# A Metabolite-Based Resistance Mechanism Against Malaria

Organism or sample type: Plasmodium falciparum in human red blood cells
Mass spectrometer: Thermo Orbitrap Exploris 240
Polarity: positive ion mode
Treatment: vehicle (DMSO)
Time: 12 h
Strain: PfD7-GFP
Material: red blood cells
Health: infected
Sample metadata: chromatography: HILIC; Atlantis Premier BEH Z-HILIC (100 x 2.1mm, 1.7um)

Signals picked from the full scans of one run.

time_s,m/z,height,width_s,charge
3,180.9896,4.0e5,4,1
3,89.5065,3.9e5,4,-
3,616.1756,2.9e5,3,1
3,98.5118,2.0e5,4,-
3,200.9954,1.8e5,4,-
3,101.0707,1.1e5,3,-
3,139.9631,1.1e5,4,-
3,74.0978,1.0e5,4,-
3,140.9615,9.8e4,4,-
3,287.8885,5.3e5,3,-
3,159.9689,4.4e5,4,-
3,138.9951,1.5e5,4,-
3,154.9900,1.3e5,4,-
3,224.0114,7.5e4,4,-
3,330.9152,7.0e4,4,-
11,393.3383,9.7e4,36,1
14,184.9852,5.1e5,25,-
31,171.1488,2.8e5,59,-
32,85.0757,3.0e5,4,-
33,273.1382,1.1e5,41,-
43,707.4898,1.3e5,5,1
43,680.4789,4.0e5,6,1
43,554.1748,2.2e5,5,1
43,663.4524,2.0e5,6,1
43,628.1934,1.9e5,4,1
43,750.4055,1.2e5,6,1
43,702.2121,1.2e5,4,1
43,721.5053,9.1e4,5,1
43,371.1004,6.1e4,5,-
43,776.2306,5.9e4,4,-
44,403.2319,3.1e5,5,1
44,659.4802,2.6e5,5,2
44,637.4670,2.5e5,6,2
44,448.2897,2.4e5,5,1
44,615.4540,2.4e5,6,2
44,593.4409,2.2e5,6,2
44,601.4384,2.1e5,6,2
44,623.4514,2.0e5,6,2
44,579.4253,2.0e5,6,2
44,703.5062,1.9e5,6,2
44,681.4943,1.9e5,6,2
44,645.4646,1.9e5,5,2
44,571.4279,1.8e5,6,2
44,557.4123,1.6e5,6,2
44,725.5192,1.6e5,5,2
44,425.2139,1.6e5,5,-
44,689.4907,1.5e5,5,2
44,667.4777,1.5e5,6,2
44,535.3992,1.2e5,6,2
44,549.4148,1.1e5,6,2
44,513.3862,1.1e5,6,2
44,711.5037,1.1e5,6,2
44,747.5325,9.4e4,7,2
44,441.1878,8.8e4,5,-
44,527.4019,8.0e4,6,2
44,769.5455,7.8e4,6,2
44,733.5167,7.7e4,6,2
45,333.2993,2.8e5,6,1
45,578.2795,2.3e5,7,1
45,468.3886,1.9e5,8,1
45,378.3571,1.9e5,5,-
45,394.3521,1.8e5,9,1
45,61.0476,1.7e5,54,-
45,493.3525,1.7e5,6,2
45,471.3393,1.6e5,6,2
45,515.3655,1.6e5,6,2
45,380.3364,1.6e5,10,1
45,482.4043,1.5e5,10,1
45,512.4146,1.5e5,7,1
45,622.3057,1.4e5,5,-
45,559.3917,1.4e5,5,2
45,583.2350,1.4e5,4,-
45,556.4407,1.2e5,7,1
45,600.4670,1.1e5,7,1
45,581.4046,1.1e5,5,2
45,644.4930,1.0e5,6,1
45,603.4174,1.0e5,6,2
45,562.2847,1.0e5,5,-
45,606.3109,9.6e4,5,-
45,319.2837,9.0e4,7,-
45,325.2003,9.0e4,7,-
45,625.4306,8.2e4,5,2
45,688.5190,7.9e4,5,-
45,491.3732,7.7e4,6,2
45,614.4826,7.5e4,7,-
45,514.3758,7.0e4,5,-
45,492.3627,6.5e4,5,2
45,485.3552,6.4e4,7,2
45,507.3679,6.2e4,6,2
45,732.5454,6.2e4,5,-
45,529.3813,6.1e4,5,-
45,536.3888,5.9e4,4,-
45,470.3498,5.7e4,5,2
46,336.3102,2.8e5,7,1
46,424.3624,1.8e5,12,1
46,537.3786,1.4e5,7,2
46,308.2790,1.4e5,5,-
46,449.3263,1.4e5,6,2
46,463.3419,9.6e4,6,2
46,768.3632,9.5e4,6,-
46,455.1879,9.2e4,5,-
46,486.2092,9.1e4,7,-
46,724.3371,8.2e4,6,1
46,533.2693,7.4e4,6,-
46,301.1540,7.0e4,5,-
46,291.2525,6.9e4,5,-
46,491.1643,6.1e4,4,-
46,274.1460,6.0e4,7,-
47,294.2269,5.4e5,5,1
47,329.1490,3.6e5,6,1
47,254.1018,3.4e5,6,-
47,277.2004,3.4e5,5,-
47,171.1376,2.9e5,5,-
47,432.2372,2.8e5,6,1
47,640.3161,2.4e5,6,1
47,450.2325,2.3e5,6,1
47,322.2582,2.1e5,5,-
47,460.2684,2.0e5,6,1
47,343.1281,1.8e5,5,-
47,500.3784,1.5e5,6,1
47,208.0964,1.3e5,5,-
47,645.2715,1.1e5,6,1
47,478.2637,1.1e5,6,-
47,415.2109,1.0e5,5,-
47,442.1830,9.2e4,5,-
47,449.2485,8.8e4,6,-
47,661.1546,8.6e4,6,1
47,299.1821,8.4e4,5,-
47,368.2636,7.9e4,10,-
47,359.1594,7.8e4,6,-
47,684.3424,7.7e4,6,-
47,668.3475,6.9e4,6,-
47,299.1384,6.4e4,6,-
47,678.1817,5.9e4,6,-
48,596.2901,4.4e5,6,1
48,361.1962,4.2e5,5,-
48,601.2453,2.9e5,6,1
48,269.1280,2.5e5,5,1
48,442.3366,2.5e5,6,1
48,389.2275,2.5e5,5,-
48,366.1516,1.7e5,5,-
48,405.2223,1.7e5,5,-
48,625.1772,1.5e5,9,1
48,210.1121,1.4e5,5,-
48,624.3215,1.4e5,6,1
48,178.0859,1.3e5,5,-
48,271.1073,1.2e5,5,-
48,382.1255,8.0e4,4,-
48,433.2535,7.6e4,5,-
48,617.2191,7.3e4,7,-
48,293.1954,6.4e4,7,-
49,552.2640,5.3e5,6,1
49,228.1953,4.7e5,7,1
49,557.2192,3.6e5,7,1
49,508.2377,2.7e5,6,1
49,384.2948,2.6e5,6,1
49,317.1700,2.0e5,4,-
49,392.2174,1.7e5,5,-
49,255.1123,1.5e5,8,-
49,240.0862,1.4e5,8,-
49,345.2013,1.3e5,4,-
49,580.2953,1.3e5,7,1
49,513.1932,1.1e5,7,-
49,573.1932,1.1e5,6,-
49,369.1414,9.8e4,5,-
49,361.1751,9.2e4,7,-
49,404.2059,8.8e4,6,-
49,367.2681,7.8e4,5,-
49,536.2693,7.5e4,6,-
49,322.1254,7.0e4,4,-
49,629.1729,5.8e4,8,-
49,300.1435,5.8e4,8,-
50,99.0995,4.1e5,8,-
50,184.0964,3.8e5,4,-
50,152.0703,2.7e5,5,-
50,375.1543,2.6e5,8,1
50,82.0649,2.2e5,8,-
50,534.2534,2.0e5,10,-
50,182.1535,1.7e5,3,-
50,512.2691,1.6e5,6,1
50,489.1722,1.5e5,5,-
50,389.1798,1.1e5,5,-
50,214.1797,1.1e5,5,-
50,556.2951,6.8e4,5,-
50,556.2357,6.7e4,5,-
50,324.2375,6.6e4,6,-
50,268.2113,5.7e4,6,-
51,473.1983,5.4e5,6,1
51,345.1438,3.4e5,6,1
51,496.2742,2.8e5,6,1
51,326.2530,2.7e5,5,-
51,194.0807,2.6e5,7,-
51,244.1902,2.3e5,5,-
51,272.1123,2.2e5,4,-
51,445.1461,2.2e5,5,-
51,226.1797,2.0e5,5,-
51,407.1903,1.1e5,5,-
51,490.2273,8.8e4,5,-
51,207.1587,8.8e4,3,-
51,331.1282,7.4e4,10,-
51,256.2994,7.4e4,7,-
51,354.2842,6.4e4,4,-
52,401.1200,5.0e5,5,1
52,363.1642,3.8e5,5,1
52,242.2838,3.8e5,6,1
52,377.1699,2.3e5,6,1
52,273.1666,1.2e5,4,-
52,200.1641,1.2e5,6,-
52,296.2426,1.2e5,4,-
52,230.1746,5.8e4,6,-
53,341.1199,5.4e5,4,1
53,336.1646,5.3e5,4,-
53,196.0964,4.4e5,5,-
53,172.1328,4.0e5,7,-
53,224.0913,3.7e5,5,-
53,357.0939,2.1e5,4,-
53,319.1381,1.3e5,4,-
53,364.1960,9.9e4,4,-
53,295.2109,9.1e4,5,-
53,316.1173,8.4e4,4,-
53,186.1484,7.2e4,5,-
53,285.1228,6.4e4,6,-
53,212.1641,6.3e4,6,-
54,414.3569,3.6e5,5,1
54,176.0702,3.5e5,4,-
54,368.2271,3.4e5,4,-
54,345.1520,3.3e5,6,-
54,173.0801,2.2e5,8,-
54,317.1125,1.9e5,5,-
54,228.1226,1.7e5,4,-
54,406.2064,1.6e5,10,-
54,216.1590,1.1e5,4,-
54,421.1596,9.1e4,6,-
54,378.2016,8.6e4,4,-
54,528.2330,7.4e4,5,-
54,577.3656,6.4e4,4,-
55,324.2010,4.3e5,4,-
55,296.1697,3.9e5,4,-
55,384.1621,3.8e5,4,-
55,424.3413,3.7e5,5,1
55,301.1251,3.5e5,4,-
55,393.1649,2.8e5,6,-
55,340.1958,2.8e5,4,-
55,237.1692,2.7e5,4,-
55,386.3257,2.2e5,4,-
55,384.2220,2.0e5,4,-
55,398.3256,1.5e5,4,-
55,445.2873,1.4e5,5,2
55,116.1067,1.2e5,14,-
55,467.3003,1.1e5,5,-
55,489.3132,1.1e5,5,2
55,511.3263,1.1e5,4,2
55,198.1484,1.1e5,5,-
55,355.1257,9.5e4,5,-
55,342.2115,9.3e4,6,-
55,533.3395,9.2e4,4,2
55,555.3524,7.0e4,4,-
55,318.1540,5.1e5,4,-
55,401.2611,2.1e5,6,2
55,696.4359,2.1e5,4,-
55,423.2741,2.1e5,4,2
55,314.2167,2.0e5,4,-
55,298.1854,1.9e5,6,-
55,379.2480,1.7e5,5,-
55,244.1175,1.4e5,6,-
55,254.1594,1.0e5,6,-
55,154.0859,9.6e4,6,-
55,650.4375,9.2e4,4,-
55,215.1248,8.8e4,5,-
56,198.0756,5.5e5,4,-
56,652.4098,4.2e5,4,-
56,258.0967,4.1e5,4,-
56,209.1379,3.9e5,4,-
56,252.1436,3.7e5,3,-
56,170.1172,3.4e5,4,-
56,391.1492,3.3e5,4,-
56,319.1282,2.9e5,5,-
56,287.0802,2.7e5,34,-
56,363.1543,2.5e5,3,-
56,228.2317,2.2e5,3,-
56,214.1069,2.1e5,5,-
56,282.1905,2.1e5,4,-
56,328.2323,2.0e5,4,-
56,188.1276,2.0e5,4,-
56,223.1536,1.8e5,4,-
56,230.2473,1.7e5,5,-
56,139.1227,1.7e5,4,-
56,190.0858,1.4e5,5,-
56,230.1019,1.4e5,3,-
56,347.1229,1.4e5,3,-
56,242.1018,1.2e5,6,-
56,518.3158,1.2e5,4,-
56,232.1179,1.1e5,4,-
56,606.3683,1.1e5,6,-
56,562.3422,1.0e5,5,-
56,274.2008,8.2e4,6,-
56,238.1644,8.0e4,5,-
56,584.3551,6.8e4,4,-
56,694.4204,6.2e4,5,-
56,258.1695,6.2e4,22,-
57,797.1581,5.4e5,4,-
57,796.9472,5.2e5,4,-
57,797.2109,5.0e5,3,-
57,890.8229,4.8e5,3,-
57,890.5878,4.4e5,3,-
57,890.6466,4.3e5,4,-
57,212.1488,4.2e5,5,-
57,841.1655,4.1e5,4,-
57,233.0781,4.1e5,4,-
57,890.7641,4.1e5,3,-
57,190.9789,4.0e5,4,-
57,757.1504,3.7e5,3,-
57,316.2111,3.7e5,5,-
57,757.2003,3.7e5,3,-
57,757.2505,3.6e5,3,-
57,284.2061,3.6e5,4,-
57,890.7045,3.3e5,4,-
57,890.9997,3.0e5,3,-
57,890.8818,2.9e5,4,-
57,757.3506,2.8e5,4,-
57,192.9758,2.7e5,6,-
57,890.5290,2.7e5,3,-
57,796.8951,2.6e5,4,-
57,198.1596,2.5e5,3,-
57,757.4509,2.4e5,4,-
57,122.0961,2.2e5,4,-
57,797.3689,2.0e5,4,-
57,133.0856,1.8e5,4,-
57,757.5503,1.7e5,4,-
57,201.1382,1.7e5,11,-
57,89.0594,1.6e5,7,-
57,125.1070,1.6e5,4,-
57,177.1117,1.2e5,3,-
57,202.1797,1.1e5,9,-
57,222.1484,9.9e4,6,-
57,721.4298,8.7e4,3,-
57,128.0703,8.7e4,10,-
57,140.9954,8.5e4,8,-
57,891.1778,7.7e4,5,-
57,757.1003,6.6e4,5,-
58,217.1047,4.6e5,9,1
58,194.1171,4.4e5,7,-
58,76.0391,3.8e5,58,-
58,186.9806,3.4e5,6,-
58,185.9830,2.8e5,6,-
58,841.1101,2.5e5,3,3
58,797.4216,2.5e5,4,-
58,890.9416,2.1e5,4,-
58,181.9878,2.0e5,6,-
58,167.0124,1.7e5,4,-
58,721.3828,1.4e5,5,-
58,182.9847,1.3e5,6,-
58,721.1433,9.3e4,5,-
58,151.0349,9.1e4,5,-
58,841.6678,9.0e4,5,-
58,225.1263,8.7e4,7,-
58,139.9876,7.4e4,9,-
58,143.9586,6.4e4,6,-
59,131.1176,1.2e5,18,-
59,840.4960,9.3e4,4,-
59,115.0863,5.7e4,17,-
60,118.0860,2.5e5,19,-
60,97.0758,1.9e5,15,-
61,90.0911,1.0e5,20,-
63,97.0394,1.4e5,5,-
66,284.1870,7.4e4,12,-
67,240.1801,4.6e5,14,1
68,151.0962,2.2e5,20,-
68,113.1071,1.8e5,6,-
68,168.1227,8.1e4,19,-
70,175.0863,4.3e5,13,1
72,76.0391,2.0e5,6,-
72,139.1227,1.1e5,20,-
73,83.0601,2.1e5,10,-
74,375.3210,2.0e5,18,1
74,115.1227,1.1e5,14,-
75,113.1071,2.0e5,15,1
75,63.9975,9.5e4,6,-
76,61.0105,1.2e5,7,-
77,168.0652,2.4e5,10,-
78,80.0203,3.8e5,5,-
79,111.0914,4.6e5,9,-
79,88.0754,2.4e5,10,-
80,305.3026,3.5e5,25,-
80,98.0710,1.4e5,5,-
80,101.0707,1.2e5,4,-
81,708.5100,3.3e5,15,1
81,144.9819,1.8e5,17,-
81,253.2634,1.0e5,16,-
81,115.1227,1.0e5,8,-
81,146.9801,8.7e4,11,-
82,344.2273,2.5e5,13,1
82,198.0757,1.8e5,4,-
82,388.2535,1.7e5,16,1
82,432.2795,1.2e5,15,1
82,228.2682,1.0e5,17,-
82,476.3055,9.7e4,18,-
82,520.3314,7.5e4,17,1
82,343.3312,6.9e4,17,-
82,310.2218,6.7e4,9,-
